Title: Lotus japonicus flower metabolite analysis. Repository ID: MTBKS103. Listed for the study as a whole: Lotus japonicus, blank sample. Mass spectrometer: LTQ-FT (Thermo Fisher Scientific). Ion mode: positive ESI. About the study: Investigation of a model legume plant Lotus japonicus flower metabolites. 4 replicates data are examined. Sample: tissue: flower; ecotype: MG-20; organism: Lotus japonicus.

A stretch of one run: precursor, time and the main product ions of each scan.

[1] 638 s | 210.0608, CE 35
174.964  9; 192.867  100; 193.937  4

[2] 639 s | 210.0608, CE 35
175.007  11; 192.880  100; 193.919  4

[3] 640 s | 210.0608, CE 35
175.030  9; 192.940  100; 193.982  5

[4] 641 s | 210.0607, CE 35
174.956  10; 192.952  100; 193.948  3

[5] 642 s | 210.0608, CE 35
174.930  11; 192.945  100; 194.002  4

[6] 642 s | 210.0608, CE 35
174.933  8; 192.891  100; 193.945  3

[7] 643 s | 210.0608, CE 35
174.894  8; 192.915  100; 193.967  5

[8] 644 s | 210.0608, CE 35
174.872  9; 192.918  100; 193.911  4

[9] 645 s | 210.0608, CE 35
174.911  9; 192.924  100; 194.001  3

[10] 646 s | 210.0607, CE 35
174.930  10; 192.921  100; 193.891  4

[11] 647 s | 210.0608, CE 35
174.966  9; 192.931  100; 193.922  4

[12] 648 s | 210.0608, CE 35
175.043  9; 192.885  100; 193.877  4

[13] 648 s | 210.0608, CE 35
174.937  9; 192.905  100; 194.009  4

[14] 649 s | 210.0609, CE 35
174.991  10; 192.964  100; 193.926  5

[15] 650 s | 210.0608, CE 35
174.911  8; 192.922  100; 193.909  4

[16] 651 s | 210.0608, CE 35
174.946  9; 192.917  100; 193.927  4

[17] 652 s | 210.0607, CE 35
174.969  9; 192.931  100; 194.028  4

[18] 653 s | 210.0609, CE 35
174.953  10; 192.884  100; 194.011  4

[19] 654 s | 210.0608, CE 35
175.011  10; 192.925  100; 193.905  4

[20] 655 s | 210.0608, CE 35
174.928  8; 192.920  100; 193.913  3

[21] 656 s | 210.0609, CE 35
175.051  8; 192.866  100; 193.868  4

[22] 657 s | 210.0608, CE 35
174.963  8; 192.899  100; 193.990  5

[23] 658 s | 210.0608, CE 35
175.052  9; 192.904  100; 193.983  4

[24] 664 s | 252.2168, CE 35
197.176  3; 206.986  100; 208.170  11

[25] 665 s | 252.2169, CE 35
175.095  4; 206.251  8; 207.069  100; 208.206  9

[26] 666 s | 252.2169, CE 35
175.008  3; 206.235  6; 207.091  100; 208.128  10

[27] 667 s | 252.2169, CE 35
207.103  100; 208.192  9; 235.015  3

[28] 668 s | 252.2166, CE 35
207.105  100; 208.203  9; 235.124  3

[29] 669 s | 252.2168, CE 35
175.133  3; 207.086  100; 208.157  8

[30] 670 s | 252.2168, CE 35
175.088  4; 207.054  100; 208.102  7

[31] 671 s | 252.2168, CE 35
175.157  3; 207.096  100; 208.227  9

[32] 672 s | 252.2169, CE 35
207.115  100; 208.156  8

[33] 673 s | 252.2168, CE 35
175.053  4; 207.056  100; 208.169  8; 235.088  3

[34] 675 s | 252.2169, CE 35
175.034  3; 207.085  100; 208.197  10

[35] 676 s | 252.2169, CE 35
175.091  4; 207.086  100; 208.207  7

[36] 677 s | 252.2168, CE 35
175.061  3; 207.121  100; 208.197  7

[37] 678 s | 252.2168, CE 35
207.092  100; 208.085  8

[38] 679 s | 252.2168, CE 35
207.066  100; 208.167  9

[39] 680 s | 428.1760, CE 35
266.105  100

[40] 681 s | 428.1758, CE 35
266.019  100

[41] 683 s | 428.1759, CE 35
266.029  100

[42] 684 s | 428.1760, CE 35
265.977  100

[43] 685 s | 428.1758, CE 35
265.964  100

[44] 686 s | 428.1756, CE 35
266.019  100; 266.994  4

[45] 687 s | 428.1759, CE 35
266.031  100; 267.101  4

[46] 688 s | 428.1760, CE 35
265.966  100

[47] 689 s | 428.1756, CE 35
266.008  100

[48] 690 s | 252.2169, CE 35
175.133  4; 207.057  100; 208.184  8

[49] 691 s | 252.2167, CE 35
175.082  4; 207.088  100; 208.200  9

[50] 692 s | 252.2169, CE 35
175.039  3; 207.106  100; 208.166  11

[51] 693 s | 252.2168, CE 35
175.120  3; 207.086  100; 208.184  8; 234.999  3

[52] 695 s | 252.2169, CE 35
207.093  100; 208.189  8

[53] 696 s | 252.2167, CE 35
207.076  100; 208.156  9

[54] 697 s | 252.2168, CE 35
175.205  3; 207.078  100; 208.220  9

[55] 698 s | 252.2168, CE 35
207.056  100; 208.199  9

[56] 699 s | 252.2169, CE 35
175.102  3; 207.088  100; 208.171  8

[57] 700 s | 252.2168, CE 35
207.073  100; 208.227  8

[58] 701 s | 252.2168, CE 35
207.056  100; 208.159  10

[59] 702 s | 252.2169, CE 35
207.056  100; 208.116  8; 235.066  3

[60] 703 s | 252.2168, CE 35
175.148  4; 207.099  100; 208.220  12
